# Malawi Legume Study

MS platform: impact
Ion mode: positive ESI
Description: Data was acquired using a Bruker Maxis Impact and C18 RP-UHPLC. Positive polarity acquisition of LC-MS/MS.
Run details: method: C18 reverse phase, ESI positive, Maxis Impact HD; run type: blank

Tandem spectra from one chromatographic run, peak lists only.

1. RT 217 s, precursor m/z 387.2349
ProductMz	RA (%)
87.040	2.9
109.069	3.9
115.085	3.7
151.077	2.9
179.004	3.2
243.139	3.1
323.170	3.1
327.659	3.5
385.179	3.1
387.236	100.0

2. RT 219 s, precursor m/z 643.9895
ProductMz	RA (%)
136.936	66.0
343.020	50.9
380.824	58.5
415.138	50.9
422.047	62.3
512.085	58.5
538.014	64.1
597.002	62.3
602.014	100.0
603.044	54.7

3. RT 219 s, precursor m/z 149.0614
ProductMz	RA (%)
105.029	13.8
105.966	3.8
106.036	4.3
132.002	13.4
137.055	7.6
149.059	100.0

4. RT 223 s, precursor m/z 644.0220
ProductMz	RA (%)
125.060	50.8
142.001	46.0
261.034	50.8
290.079	50.8
414.134	47.6
538.613	66.6
581.917	50.8
584.922	69.9
637.503	50.8
641.502	100.0

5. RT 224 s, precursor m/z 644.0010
ProductMz	RA (%)
83.022	57.9
115.085	50.7
261.145	55.1
324.209	52.2
436.061	62.3
444.953	63.8
540.005	57.9
553.304	50.7
623.137	57.9
641.002	100.0

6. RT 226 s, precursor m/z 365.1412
ProductMz	RA (%)
86.088	7.9
189.004	11.4
191.027	9.4
233.143	8.5
247.136	7.9
274.076	8.5
337.094	7.9
341.230	12.6
363.164	9.9
365.140	100.0

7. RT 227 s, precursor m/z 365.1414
ProductMz	RA (%)
115.060	9.3
124.014	10.0
136.936	11.4
139.062	9.7
298.096	9.3
300.078	10.4
323.209	9.7
351.093	12.5
363.172	11.4
365.139	100.0

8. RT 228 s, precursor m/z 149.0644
ProductMz	RA (%)
105.031	100.0
105.052	51.9
126.038	53.7
132.099	35.2
134.061	64.8
139.016	64.8

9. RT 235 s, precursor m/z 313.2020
ProductMz	RA (%)
115.960	4.9
149.059	100.0
150.063	4.9
177.059	5.1
218.007	5.1
271.156	17.1
274.046	5.5
288.977	8.3
293.132	6.3
311.189	9.3

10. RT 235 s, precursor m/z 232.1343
ProductMz	RA (%)
151.959	7.3
154.077	7.9
169.986	8.2
174.094	9.0
191.056	7.0
198.131	11.1
203.108	11.1
208.082	13.7
223.086	10.8
232.136	100.0

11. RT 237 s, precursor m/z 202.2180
ProductMz	RA (%)
95.090	4.0
116.002	4.7
125.136	4.2
134.035	8.9
150.076	7.9
181.018	14.8
184.207	7.4
185.200	5.7
186.104	4.7
202.217	100.0

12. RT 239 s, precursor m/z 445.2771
ProductMz	RA (%)
137.134	3.3
171.900	3.7
186.011	3.1
187.102	3.5
219.015	3.2
246.954	3.1
343.159	3.5
370.981	3.0
397.008	4.4
445.275	100.0

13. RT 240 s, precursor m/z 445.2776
ProductMz	RA (%)
167.076	2.1
177.023	2.0
179.004	2.0
233.031	2.1
243.130	2.2
326.762	2.1
425.314	2.2
441.011	2.2
443.221	2.3
445.277	100.0

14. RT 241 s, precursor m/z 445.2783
ProductMz	RA (%)
150.976	2.1
258.110	2.5
269.985	2.4
302.148	2.1
317.033	2.1
367.157	2.9
372.022	2.6
399.077	2.5
407.057	3.6
445.278	100.0

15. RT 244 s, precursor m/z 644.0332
ProductMz	RA (%)
135.114	55.6
175.128	70.4
179.020	59.3
295.693	72.3
311.962	57.4
377.008	74.1
430.953	61.1
559.026	59.3
641.006	100.0
642.198	75.9

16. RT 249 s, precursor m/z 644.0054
ProductMz	RA (%)
190.963	10.4
206.117	11.7
252.048	14.0
297.707	11.4
394.929	10.4
441.916	11.7
577.002	13.0
641.005	16.0
641.268	11.1
644.011	100.0

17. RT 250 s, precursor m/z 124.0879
ProductMz	RA (%)
123.053	6.7
123.097	14.2
124.036	5.4
124.087	100.0

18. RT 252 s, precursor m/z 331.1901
ProductMz	RA (%)
145.061	6.2
149.059	56.6
171.082	11.2
188.080	11.2
203.106	47.9
204.112	12.5
229.121	6.4
267.163	6.3
329.155	6.1
331.194	100.0

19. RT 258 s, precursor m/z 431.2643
ProductMz	RA (%)
153.053	13.4
209.115	18.0
237.122	10.1
293.178	9.8
294.179	13.7
319.917	10.5
407.068	10.5
411.269	10.1
429.280	10.8
431.260	100.0

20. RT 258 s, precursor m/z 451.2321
ProductMz	RA (%)
130.921	9.4
169.032	10.3
183.007	8.2
185.007	7.9
190.856	7.9
255.954	10.6
380.458	9.7
384.199	7.6
448.236	11.5
451.231	100.0

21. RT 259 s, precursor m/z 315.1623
ProductMz	RA (%)
105.032	8.2
119.087	4.7
149.059	100.0
171.083	6.8
187.072	16.7
199.068	4.6
199.164	6.9
213.167	4.1
297.022	6.6
305.044	5.3

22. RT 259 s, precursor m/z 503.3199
ProductMz	RA (%)
184.946	6.7
225.049	5.6
231.023	6.2
399.125	6.7
421.046	5.6
425.307	7.1
429.026	6.2
439.106	6.0
449.275	6.7
503.318	100.0

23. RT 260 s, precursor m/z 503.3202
ProductMz	RA (%)
117.094	4.7
123.039	2.6
175.139	4.8
233.180	3.3
282.187	2.4
337.164	2.5
371.197	2.8
450.164	2.9
500.385	3.1
503.318	100.0

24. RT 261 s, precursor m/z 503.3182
ProductMz	RA (%)
99.984	1.2
117.084	1.9
121.906	1.2
135.050	1.2
263.039	1.7
291.083	1.3
359.098	1.4
475.071	1.5
484.349	1.3
503.319	100.0

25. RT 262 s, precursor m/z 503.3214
ProductMz	RA (%)
117.086	4.8
196.008	3.4
208.032	4.0
371.232	4.5
377.993	5.0
382.016	4.2
402.242	3.6
487.319	3.7
500.263	4.4
503.321	100.0

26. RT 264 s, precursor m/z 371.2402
ProductMz	RA (%)
123.106	8.0
157.099	9.1
163.080	7.5
261.021	12.8
330.114	8.5
339.001	8.0
349.006	8.0
351.000	9.6
358.019	12.0
371.238	100.0

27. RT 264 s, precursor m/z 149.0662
ProductMz	RA (%)
91.053	30.7
105.033	100.0
125.041	44.0
130.093	40.0
138.051	42.7

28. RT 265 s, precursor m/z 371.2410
ProductMz	RA (%)
167.080	2.8
187.028	3.2
265.932	5.8
269.032	2.9
329.193	4.5
337.220	3.1
341.678	3.1
349.009	4.9
369.257	3.2
371.240	100.0

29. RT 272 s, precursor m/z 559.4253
ProductMz	RA (%)
117.091	50.4
175.131	43.2
181.130	9.7
233.171	13.1
291.210	22.5
349.261	14.4
487.333	10.8
541.396	100.0
542.395	36.7
559.418	24.1

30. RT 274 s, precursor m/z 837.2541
ProductMz	RA (%)
129.053	10.0
198.951	6.1
365.119	6.3
408.271	6.0
409.013	6.5
542.530	5.6
543.025	5.8
601.189	16.6
819.010	6.5
837.259	100.0
